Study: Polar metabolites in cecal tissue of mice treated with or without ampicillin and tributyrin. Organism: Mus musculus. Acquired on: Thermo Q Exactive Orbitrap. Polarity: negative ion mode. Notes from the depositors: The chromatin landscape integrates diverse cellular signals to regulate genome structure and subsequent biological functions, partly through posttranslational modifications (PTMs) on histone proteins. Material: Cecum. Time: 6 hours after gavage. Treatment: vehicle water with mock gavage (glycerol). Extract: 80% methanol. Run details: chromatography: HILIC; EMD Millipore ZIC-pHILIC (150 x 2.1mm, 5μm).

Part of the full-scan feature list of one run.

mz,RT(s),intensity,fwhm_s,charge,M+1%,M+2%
211.046,143,1.1e5,7,-,-,-
239.165,143,9.5e4,11,-,-,-
335.223,143,6.4e4,14,-,-,-
283.192,143,6.0e4,9,-,-,-
285.244,143,4.6e4,9,-,-,-
179.071,143,4.2e4,9,-,-,-
299.202,143,4.0e4,9,-,-,-
226.181,143,3.8e4,12,-,-,-
337.238,143,3.5e4,14,-,-,-
816.543,143,3.9e5,32,-,-,-
697.480,143,3.7e5,18,-,-,-
511.305,143,3.4e5,14,-,-,-
531.273,143,2.7e5,11,-,-,-
823.532,143,8.5e4,29,-,-,-
817.616,143,8.4e4,18,-,-,-
197.155,145,1.2e5,11,-,-,-
265.181,145,3.7e4,14,-,-,-
818.590,145,2.5e5,11,-,-,-
865.576,145,1.9e5,18,-,-,-
762.565,145,1.4e5,9,-,-,-
841.577,145,1.4e5,23,-,-,-
760.552,145,6.0e4,9,-,-,-
497.290,145,5.7e4,7,-,-,-
102.056,146,2.6e5,99,-,-,-
185.155,146,2.6e5,12,-,-,-
195.139,146,1.2e5,9,-,-,-
61.008,146,1.1e5,18,-,-,-
113.061,146,7.7e4,18,-,-,-
223.065,146,5.9e4,11,-,-,-
243.160,146,4.2e4,11,-,-,-
645.451,147,9.0e4,25,-,-,-
477.307,147,8.2e4,12,-,-,-
637.504,147,3.5e4,7,-,-,-
72.991,148,1.5e5,7,-,-,-
249.150,148,8.1e4,14,-,-,-
215.165,148,6.7e4,9,-,-,-
244.138,148,5.8e4,9,-,-,-
122.000,148,4.2e4,23,-,-,-
111.045,148,3.5e4,11,-,-,-
847.535,148,3.9e5,18,-,-,-
